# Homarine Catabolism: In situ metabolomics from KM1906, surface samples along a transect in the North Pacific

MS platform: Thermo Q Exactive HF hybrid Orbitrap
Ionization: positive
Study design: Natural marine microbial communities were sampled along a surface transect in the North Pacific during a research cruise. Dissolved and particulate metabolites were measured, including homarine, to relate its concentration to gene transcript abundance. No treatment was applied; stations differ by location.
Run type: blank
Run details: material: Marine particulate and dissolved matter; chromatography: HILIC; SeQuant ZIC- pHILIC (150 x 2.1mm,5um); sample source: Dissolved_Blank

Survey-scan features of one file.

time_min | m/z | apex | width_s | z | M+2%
2.13 | 177.112 | 4.9e4 | 8 | - | -
2.13 | 275.233 | 4.6e4 | 5 | - | -
2.13 | 246.170 | 2.9e4 | 17 | - | -
2.13 | 134.071 | 2.8e4 | 5 | - | -
2.13 | 438.379 | 2.1e4 | 7 | - | -
2.14 | 160.076 | 6.8e4 | 13 | - | -
2.14 | 134.060 | 6.3e4 | 6 | - | -
2.14 | 141.102 | 3.8e4 | 18 | - | -
2.14 | 215.139 | 3.0e4 | 17 | - | -
2.14 | 364.072 | 2.9e4 | 5 | - | -
2.14 | 680.481 | 2.7e4 | 21 | - | -
2.14 | 88.051 | 2.2e4 | 15 | - | -
2.14 | 360.181 | 2.2e4 | 6 | - | -
2.16 | 189.114 | 5.2e4 | 18 | - | -
2.16 | 384.359 | 4.1e4 | 6 | - | -
2.16 | 145.097 | 2.9e4 | 16 | - | -
2.16 | 157.170 | 2.8e4 | 85 | - | -
2.16 | 460.272 | 2.7e4 | 7 | - | -
2.16 | 181.097 | 2.4e4 | 8 | - | -
2.16 | 186.055 | 1.7e4 | 5 | - | -
2.17 | 122.060 | 5.6e4 | 11 | - | -
2.17 | 218.139 | 3.0e4 | 20 | - | -
2.17 | 126.128 | 1.9e4 | 5 | - | -
2.19 | 171.102 | 7.6e4 | 10 | - | -
2.19 | 136.103 | 7.1e4 | 12 | - | -
2.19 | 230.140 | 6.9e4 | 80 | - | -
2.19 | 181.076 | 4.5e4 | 7 | - | -
2.19 | 199.133 | 2.6e4 | 6 | - | -
2.19 | 165.139 | 2.3e4 | 31 | - | -
2.19 | 112.112 | 2.0e4 | 12 | - | -
2.20 | 154.050 | 6.8e4 | 6 | - | -
2.20 | 254.046 | 5.8e4 | 5 | - | -
2.20 | 271.996 | 5.2e4 | 6 | - | -
2.20 | 129.102 | 4.0e4 | 13 | - | -
2.20 | 251.082 | 4.0e4 | 8 | - | -
2.20 | 237.972 | 3.8e4 | 6 | - | -
2.20 | 84.045 | 2.2e4 | 66 | - | -
2.20 | 174.149 | 2.1e4 | 5 | - | -
2.22 | 178.086 | 6.2e4 | 8 | - | -
2.22 | 84.081 | 2.6e4 | 84 | - | -
2.22 | 68.050 | 2.3e4 | 63 | - | -
2.23 | 171.055 | 7.5e4 | 7 | - | -
2.23 | 230.970 | 7.3e4 | 6 | - | -
2.23 | 208.118 | 7.3e4 | 3 | - | -
2.23 | 137.071 | 7.2e4 | 6 | - | -
2.23 | 161.071 | 7.2e4 | 7 | - | -
2.23 | 122.097 | 6.8e4 | 6 | - | -
2.23 | 173.117 | 6.3e4 | 5 | - | -
2.23 | 234.170 | 6.3e4 | 7 | - | -
2.23 | 266.081 | 6.2e4 | 6 | - | -
2.23 | 197.128 | 5.8e4 | 10 | - | -
2.23 | 198.113 | 5.7e4 | 8 | - | -
2.23 | 124.112 | 5.6e4 | 4 | - | -
2.23 | 225.135 | 5.4e4 | 6 | - | -
2.23 | 127.087 | 5.3e4 | 10 | - | -
2.23 | 316.197 | 5.1e4 | 4 | - | -
2.23 | 208.097 | 5.0e4 | 6 | - | -
2.23 | 184.097 | 5.0e4 | 12 | - | -
2.23 | 141.091 | 4.9e4 | 6 | - | -
2.23 | 139.087 | 4.7e4 | 12 | - | -
2.23 | 421.093 | 4.6e4 | 5 | - | -
2.23 | 236.186 | 4.6e4 | 4 | - | -
2.23 | 346.175 | 4.2e4 | 6 | - | -
2.23 | 170.154 | 4.0e4 | 9 | - | -
2.23 | 316.285 | 3.6e4 | 4 | - | -
2.23 | 306.181 | 3.4e4 | 6 | - | -
2.23 | 347.181 | 3.4e4 | 5 | - | -
2.23 | 342.213 | 3.3e4 | 7 | - | -
2.23 | 125.081 | 2.9e4 | 17 | - | -
2.23 | 210.113 | 2.8e4 | 24 | - | -
2.23 | 265.061 | 2.7e4 | 4 | - | -
2.23 | 475.298 | 2.5e4 | 20 | - | -
2.23 | 165.091 | 2.3e4 | 17 | - | -
2.23 | 167.082 | 2.3e4 | 6 | - | -
2.23 | 375.238 | 1.8e4 | 6 | - | -
2.25 | 169.086 | 7.6e4 | 6 | - | -
2.25 | 256.166 | 7.4e4 | 4 | - | -
2.25 | 290.207 | 7.3e4 | 4 | - | -
2.25 | 232.155 | 7.0e4 | 5 | - | -
2.25 | 157.086 | 6.8e4 | 4 | - | -
2.25 | 193.134 | 6.1e4 | 4 | - | -
2.25 | 164.071 | 6.0e4 | 6 | - | -
2.25 | 167.103 | 5.6e4 | 3 | - | -
2.25 | 245.150 | 5.1e4 | 4 | - | -
2.25 | 211.108 | 5.0e4 | 6 | - | -
2.25 | 204.123 | 4.8e4 | 6 | - | -
2.25 | 212.128 | 4.7e4 | 5 | - | -
2.25 | 216.123 | 4.3e4 | 12 | - | -
2.25 | 139.075 | 4.1e4 | 7 | - | -
2.25 | 83.050 | 3.7e4 | 7 | - | -
2.25 | 105.045 | 3.7e4 | 6 | - | -
2.25 | 215.045 | 3.7e4 | 4 | - | -
2.25 | 262.165 | 3.7e4 | 5 | - | -
2.25 | 202.108 | 3.3e4 | 13 | - | -
2.25 | 196.097 | 3.3e4 | 12 | - | -
2.25 | 129.091 | 3.3e4 | 19 | - | -
2.25 | 140.071 | 2.7e4 | 7 | - | -
2.25 | 255.075 | 2.3e4 | 36 | - | -
2.25 | 170.081 | 2.2e4 | 6 | - | -
2.25 | 316.164 | 2.1e4 | 8 | - | -
2.25 | 213.113 | 2.0e4 | 6 | - | -
2.25 | 119.086 | 2.0e4 | 12 | - | -
2.25 | 183.113 | 1.9e4 | 7 | - | -
2.26 | 173.081 | 6.4e4 | 4 | - | -
2.26 | 328.165 | 5.9e4 | 4 | - | -
2.26 | 235.118 | 5.7e4 | 3 | - | -
2.26 | 315.158 | 5.6e4 | 6 | - | -
2.26 | 82.066 | 4.7e4 | 28 | - | -
2.26 | 199.050 | 4.3e4 | 13 | - | -
2.26 | 138.085 | 3.7e4 | 7 | - | -
2.26 | 219.048 | 2.1e4 | 35 | - | -
2.28 | 166.050 | 3.2e4 | 20 | - | -
2.28 | 258.086 | 1.6e4 | 6 | - | -
2.29 | 163.050 | 5.5e4 | 13 | - | -
2.29 | 139.018 | 5.3e4 | 34 | - | -
2.29 | 193.095 | 2.9e4 | 14 | - | -
2.29 | 112.087 | 2.4e4 | 33 | - | -
2.29 | 148.039 | 2.3e4 | 14 | - | -
2.31 | 278.903 | 4.5e4 | 31 | - | -
2.31 | 329.280 | 4.2e4 | 32 | - | -
2.31 | 330.264 | 2.1e4 | 27 | - | -
2.31 | 251.223 | 2.1e4 | 26 | - | -
2.33 | 105.045 | 4.2e4 | 13 | - | -
2.33 | 288.113 | 2.5e4 | 33 | - | -
2.33 | 263.042 | 2.0e4 | 18 | - | -
2.33 | 234.918 | 1.9e4 | 30 | - | -
2.33 | 113.060 | 1.8e4 | 75 | - | -
2.33 | 179.064 | 1.6e4 | 7 | - | -
2.33 | 186.055 | 1.5e4 | 8 | - | -
2.34 | 97.992 | 3.0e4 | 28 | - | -
2.34 | 256.059 | 2.9e4 | 25 | - | -
2.34 | 153.066 | 1.9e4 | 9 | - | -
2.34 | 148.035 | 1.8e4 | 17 | - | -
2.34 | 445.166 | 1.8e4 | 4 | - | -
2.34 | 196.081 | 1.6e4 | 10 | - | -
2.34 | 230.917 | 1.6e4 | 13 | - | -
2.34 | 95.019 | 1.5e4 | 6 | - | -
2.36 | 144.928 | 3.6e4 | 30 | - | -
2.36 | 191.111 | 3.0e4 | 45 | - | -
2.36 | 150.128 | 1.6e4 | 85 | - | -
2.37 | 243.055 | 3.7e4 | 57 | - | -
2.37 | 170.071 | 3.5e4 | 33 | - | -
2.37 | 218.937 | 3.2e4 | 33 | - | -
2.37 | 124.040 | 1.8e4 | 12 | - | -
2.37 | 214.984 | 1.6e4 | 7 | - | -
2.39 | 186.185 | 2.3e4 | 56 | - | -
2.39 | 137.107 | 2.3e4 | 142 | - | -
2.39 | 84.058 | 2.1e4 | 14 | - | -
2.39 | 316.197 | 1.9e4 | 18 | - | -
2.39 | 140.959 | 1.7e4 | 31 | - | -
2.40 | 72.045 | 2.6e4 | 26 | - | -
2.40 | 552.872 | 1.9e4 | 9 | - | -
2.40 | 162.985 | 1.9e4 | 21 | - | -
2.40 | 438.380 | 1.8e4 | 7 | - | -
2.40 | 102.055 | 1.6e4 | 6 | - | -
2.40 | 209.154 | 1.4e4 | 6 | - | -
2.42 | 156.991 | 2.3e4 | 69 | - | -
2.42 | 154.123 | 1.5e4 | 10 | - | -
2.43 | 223.957 | 7.0e4 | 12 | - | -
2.43 | 187.050 | 6.5e4 | 34 | - | -
2.43 | 313.178 | 4.4e4 | 35 | - | -
2.43 | 88.051 | 2.8e4 | 72 | - | -
2.43 | 212.033 | 2.6e4 | 33 | - | -
2.43 | 208.181 | 2.2e4 | 42 | - | -
2.43 | 183.030 | 1.9e4 | 25 | - | -
2.43 | 121.101 | 1.6e4 | 10 | - | -
2.43 | 202.108 | 1.6e4 | 9 | - | -
2.43 | 334.311 | 1.5e4 | 7 | - | -
2.43 | 197.941 | 1.5e4 | 5 | - | -
2.45 | 208.935 | 2.7e4 | 57 | - | -
2.45 | 126.128 | 2.2e4 | 45 | - | -
2.45 | 399.891 | 2.1e4 | 78 | - | -
2.45 | 227.302 | 1.7e4 | 10 | - | -
2.45 | 128.144 | 1.6e4 | 13 | - | -
2.45 | 144.077 | 1.6e4 | 8 | - | -
2.47 | 88.096 | 2.6e4 | 28 | - | -
2.47 | 143.107 | 1.9e4 | 40 | - | -
2.48 | 353.936 | 4.1e4 | 19 | - | -
2.48 | 107.967 | 3.1e4 | 39 | - | -
2.48 | 401.888 | 2.1e4 | 74 | - | -
2.48 | 319.055 | 1.7e4 | 21 | - | -
2.48 | 240.919 | 1.6e4 | 10 | - | -
2.48 | 170.154 | 1.6e4 | 30 | - | -
2.48 | 382.130 | 1.6e4 | 14 | - | -
2.48 | 304.176 | 1.5e4 | 6 | - | -
2.50 | 235.081 | 3.4e4 | 70 | - | -
2.50 | 250.051 | 3.2e4 | 22 | - | -
2.50 | 193.102 | 3.0e4 | 29 | - | -
2.50 | 355.935 | 1.7e4 | 14 | - | -
2.50 | 142.004 | 1.7e4 | 30 | - | -
2.51 | 356.881 | 2.1e4 | 32 | - | -
2.51 | 200.968 | 1.7e4 | 43 | - | -
2.51 | 146.081 | 1.5e4 | 7 | - | -
2.51 | 166.975 | 1.4e4 | 8 | - | -
2.53 | 157.097 | 3.8e4 | 28 | - | -
2.53 | 382.877 | 2.0e4 | 77 | - | -
2.53 | 140.082 | 1.6e4 | 16 | - | -
2.53 | 552.871 | 1.5e4 | 6 | - | -
2.54 | 361.253 | 2.2e4 | 23 | - | -
2.54 | 420.332 | 1.8e4 | 17 | - | -
2.54 | 300.885 | 1.6e4 | 18 | - | -
2.54 | 227.305 | 1.6e4 | 9 | - | -
2.54 | 123.081 | 1.5e4 | 7 | - | -
2.54 | 169.086 | 1.5e4 | 18 | - | -
2.54 | 78.956 | 1.5e4 | 8 | - | -
2.56 | 125.082 | 1.7e4 | 13 | - | -
2.56 | 117.066 | 1.6e4 | 14 | - | -
2.56 | 394.353 | 1.6e4 | 11 | - | -
2.59 | 86.084 | 1.5e4 | 14 | - | -
2.61 | 123.056 | 4.8e4 | 20 | - | -
2.61 | 147.063 | 4.0e4 | 17 | - | -
2.61 | 474.894 | 3.5e4 | 80 | - | -
2.61 | 340.349 | 2.2e4 | 65 | - | -
2.61 | 208.155 | 2.1e4 | 35 | - | -
2.61 | 115.069 | 1.9e4 | 16 | - | -
2.61 | 175.050 | 1.6e4 | 15 | - | -
2.61 | 184.097 | 1.6e4 | 6 | - | -
2.62 | 109.076 | 2.5e4 | 50 | - | -
2.62 | 85.052 | 1.8e4 | 11 | - | -
2.62 | 163.039 | 1.6e4 | 17 | - | -
2.62 | 432.238 | 1.6e4 | 10 | - | -
2.64 | 140.071 | 2.2e4 | 27 | - | -
2.64 | 270.155 | 2.1e4 | 19 | - | -
2.64 | 146.071 | 2.0e4 | 28 | - | -
2.64 | 230.065 | 1.7e4 | 10 | - | -
2.64 | 218.212 | 1.6e4 | 34 | - | -
2.64 | 199.054 | 1.4e4 | 34 | - | -
2.65 | 273.254 | 1.7e4 | 18 | - | -
2.65 | 275.175 | 1.5e4 | 7 | - | -
2.67 | 230.917 | 1.6e4 | 7 | - | -
2.68 | 124.097 | 4.0e4 | 20 | - | -
2.68 | 227.300 | 1.8e4 | 7 | - | -
2.68 | 318.300 | 1.6e4 | 14 | - | -
2.70 | 179.064 | 2.1e4 | 175 | - | -
2.70 | 227.201 | 1.8e4 | 13 | - | -
2.70 | 253.128 | 1.6e4 | 8 | - | -
2.70 | 233.186 | 1.6e4 | 17 | - | -
2.71 | 275.278 | 1.8e4 | 9 | - | -
2.73 | 197.129 | 1.6e4 | 6 | - | -
2.75 | 112.112 | 2.3e4 | 31 | - | -
2.75 | 129.091 | 2.0e4 | 17 | - | -
2.75 | 161.071 | 1.6e4 | 12 | - | -
2.76 | 104.037 | 1.9e4 | 29 | - | -
2.76 | 304.176 | 1.5e4 | 8 | - | -
2.78 | 400.888 | 6.5e4 | 81 | - | -
2.78 | 227.303 | 1.6e4 | 17 | - | -
2.82 | 155.045 | 2.6e4 | 19 | - | -
2.82 | 124.112 | 2.2e4 | 32 | - | -
2.82 | 165.139 | 2.0e4 | 26 | - | -
2.82 | 203.139 | 2.0e4 | 49 | - | -
2.82 | 104.107 | 1.6e4 | 16 | - | -
2.84 | 289.249 | 2.4e4 | 61 | - | -
2.84 | 137.035 | 1.4e4 | 12 | - | -
2.85 | 141.984 | 2.2e4 | 59 | - | -
2.85 | 128.144 | 1.5e4 | 46 | - | -
2.87 | 246.243 | 1.7e4 | 12 | - | -
2.87 | 334.311 | 1.7e4 | 30 | - | -
2.89 | 185.117 | 2.0e4 | 44 | - | -
2.89 | 140.011 | 1.5e4 | 17 | - | -
2.90 | 322.910 | 2.1e4 | 28 | - | -
2.90 | 232.096 | 1.5e4 | 6 | - | -
2.90 | 176.043 | 1.4e4 | 12 | - | -
2.93 | 275.277 | 1.4e4 | 14 | - | -
2.95 | 335.978 | 4.0e4 | 68 | - | -
2.95 | 95.019 | 1.7e4 | 30 | - | -
2.95 | 73.040 | 1.5e4 | 7 | - | -
2.95 | 191.013 | 1.4e4 | 16 | - | -
2.96 | 153.057 | 2.4e4 | 19 | - | -
2.96 | 304.248 | 2.3e4 | 17 | - | -
2.96 | 146.081 | 2.0e4 | 33 | - | -
2.96 | 284.295 | 1.8e4 | 31 | - | -
2.96 | 198.149 | 1.8e4 | 43 | - | -
2.96 | 221.137 | 1.8e4 | 12 | - | -
2.96 | 384.146 | 1.6e4 | 23 | - | -
2.96 | 497.970 | 1.5e4 | 11 | - | -
2.96 | 227.298 | 1.5e4 | 31 | - | -
2.96 | 227.201 | 1.4e4 | 6 | - | -
2.98 | 366.373 | 1.9e4 | 25 | - | -
2.98 | 72.045 | 1.9e4 | 60 | - | -
2.98 | 99.045 | 1.9e4 | 33 | - | -
2.98 | 181.015 | 1.8e4 | 83 | - | -
2.98 | 227.212 | 1.6e4 | 37 | - | -
2.99 | 216.066 | 5.8e4 | 29 | - | -
2.99 | 184.038 | 2.0e4 | 70 | - | -
2.99 | 197.129 | 1.5e4 | 35 | - | -
2.99 | 349.005 | 1.5e4 | 9 | - | -
2.99 | 197.021 | 1.5e4 | 8 | - | -
3.03 | 147.077 | 3.2e4 | 23 | - | -
3.03 | 552.872 | 2.0e4 | 26 | - | -
3.03 | 432.239 | 1.7e4 | 18 | - | -
3.03 | 129.091 | 1.5e4 | 17 | - | -
3.03 | 456.883 | 1.5e4 | 8 | - | -
3.04 | 709.516 | 2.3e4 | 23 | - | -
3.04 | 194.998 | 1.7e4 | 56 | - | -
3.04 | 239.081 | 1.4e4 | 5 | - | -
3.06 | 316.188 | 1.6e4 | 13 | - | -
3.07 | 162.055 | 2.4e4 | 27 | - | -
3.07 | 117.066 | 1.7e4 | 26 | - | -
3.07 | 460.269 | 1.5e4 | 7 | - | -
3.09 | 77.039 | 2.6e4 | 10 | - | -
3.09 | 114.105 | 2.6e4 | 138 | - | -
3.09 | 521.359 | 2.0e4 | 26 | - | -
3.09 | 343.154 | 1.9e4 | 17 | - | -
3.10 | 153.077 | 1.6e4 | 36 | - | -
3.15 | 140.082 | 1.7e4 | 17 | - | -
3.15 | 230.085 | 1.6e4 | 20 | - | -
3.17 | 85.051 | 1.7e4 | 18 | - | -
3.17 | 270.155 | 1.6e4 | 6 | - | -
3.17 | 120.066 | 1.5e4 | 22 | - | -
3.17 | 105.070 | 1.4e4 | 17 | - | -
3.18 | 126.066 | 3.7e4 | 32 | - | -
3.18 | 318.028 | 3.1e4 | 41 | - | -
3.18 | 143.082 | 2.1e4 | 42 | - | -
3.18 | 105.034 | 1.8e4 | 31 | - | -
3.18 | 262.144 | 1.8e4 | 25 | - | -
3.18 | 366.373 | 1.8e4 | 51 | - | -
3.18 | 239.128 | 1.7e4 | 36 | - | -
3.18 | 120.081 | 1.7e4 | 10 | - | -
3.18 | 302.306 | 1.6e4 | 34 | - | -
3.18 | 143.107 | 1.6e4 | 18 | - | -
3.18 | 164.034 | 1.6e4 | 25 | - | -
3.18 | 214.984 | 1.6e4 | 26 | - | -
3.20 | 113.071 | 3.3e4 | 31 | - | -
3.20 | 394.353 | 1.7e4 | 17 | - | -
3.20 | 371.327 | 1.7e4 | 42 | - | -
3.20 | 109.065 | 1.5e4 | 44 | - | -
3.20 | 112.112 | 1.5e4 | 13 | - | -
3.20 | 202.107 | 1.4e4 | 32 | - | -
3.21 | 234.134 | 1.6e4 | 39 | - | -
3.23 | 275.278 | 1.4e4 | 10 | - | -
3.23 | 81.071 | 1.4e4 | 6 | - | -
3.24 | 142.004 | 1.9e4 | 130 | - | -
3.26 | 208.170 | 2.0e4 | 64 | - | -
3.28 | 208.155 | 1.7e4 | 33 | - | -
3.28 | 199.054 | 1.7e4 | 43 | - | -
3.28 | 213.114 | 1.5e4 | 7 | - | -
3.29 | 382.130 | 2.2e4 | 55 | - | -
3.29 | 189.149 | 1.7e4 | 13 | - | -
3.31 | 186.066 | 2.4e4 | 36 | - | -
3.31 | 133.064 | 1.5e4 | 49 | - | -
3.32 | 75.094 | 2.4e4 | 65 | - | -
3.32 | 121.053 | 1.5e4 | 13 | - | -
3.35 | 135.055 | 2.4e4 | 16 | - | -
3.35 | 251.223 | 2.0e4 | 47 | - | -
3.35 | 384.146 | 1.6e4 | 13 | - | -
3.37 | 185.154 | 1.6e4 | 22 | - | -
3.37 | 469.939 | 1.5e4 | 16 | - | -
3.37 | 399.395 | 1.4e4 | 13 | - | -
3.39 | 396.916 | 4.2e4 | 78 | 1 | -
3.39 | 126.128 | 1.5e4 | 19 | - | -
3.40 | 104.107 | 1.5e4 | 31 | - | -
3.42 | 142.098 | 2.0e4 | 24 | - | -
3.42 | 126.055 | 1.9e4 | 17 | - | -
3.42 | 105.070 | 1.6e4 | 17 | - | -
3.43 | 208.191 | 2.0e4 | 6 | - | -
3.43 | 180.982 | 1.7e4 | 9 | - | -
3.43 | 65.027 | 1.4e4 | 10 | - | -
3.45 | 268.155 | 1.6e4 | 17 | - | -
3.46 | 212.033 | 2.2e4 | 50 | - | -
3.46 | 95.019 | 1.7e4 | 47 | - | -
3.46 | 170.154 | 1.6e4 | 31 | - | -
3.46 | 275.176 | 1.6e4 | 15 | - | -
3.48 | 709.516 | 2.5e4 | 18 | - | -
3.48 | 116.053 | 2.1e4 | 60 | - | -
3.48 | 160.133 | 2.1e4 | 79 | - | -
3.48 | 239.128 | 1.9e4 | 22 | - | -
3.48 | 428.276 | 1.8e4 | 68 | - | -
3.48 | 552.871 | 1.7e4 | 8 | - | -
3.49 | 166.108 | 2.0e4 | 28 | - | -
3.49 | 284.295 | 1.9e4 | 22 | - | -
3.49 | 140.082 | 1.5e4 | 7 | - | -
3.51 | 93.045 | 4.1e4 | 50 | - | -
3.56 | 130.086 | 6.5e4 | 109 | - | -
3.56 | 123.056 | 2.0e4 | 40 | - | -
3.56 | 141.091 | 1.8e4 | 31 | - | -
3.56 | 97.992 | 1.5e4 | 16 | - | -
3.57 | 91.030 | 6.8e4 | 434 | - | -
3.57 | 150.113 | 3.2e4 | 19 | - | -
3.57 | 71.069 | 2.5e4 | 14 | - | -
3.57 | 236.952 | 2.1e4 | 17 | - | -
3.59 | 270.155 | 2.2e4 | 28 | - | -
3.59 | 184.038 | 1.7e4 | 14 | - | -
3.59 | 212.165 | 1.5e4 | 8 | - | -
3.60 | 239.952 | 3.2e4 | 21 | - | -
3.60 | 150.055 | 2.6e4 | 44 | - | -
3.60 | 131.163 | 1.9e4 | 88 | - | -
3.62 | 485.064 | 2.2e4 | 16 | - | -
3.62 | 124.112 | 1.9e4 | 41 | - | -
3.63 | 144.077 | 2.2e4 | 33 | - | -
3.63 | 306.181 | 1.7e4 | 16 | - | -
3.63 | 217.159 | 1.7e4 | 13 | - | -
3.63 | 663.454 | 1.6e4 | 10 | - | -
3.63 | 108.045 | 1.4e4 | 11 | - | -
3.65 | 145.097 | 3.0e4 | 30 | - | -
3.65 | 83.050 | 1.9e4 | 26 | - | -
3.66 | 140.011 | 1.9e4 | 21 | - | -
3.66 | 355.935 | 1.7e4 | 17 | - | -
3.66 | 343.154 | 1.5e4 | 13 | - | -
3.68 | 320.128 | 3.3e4 | 14 | - | -
3.68 | 524.963 | 2.8e4 | 7 | - | -
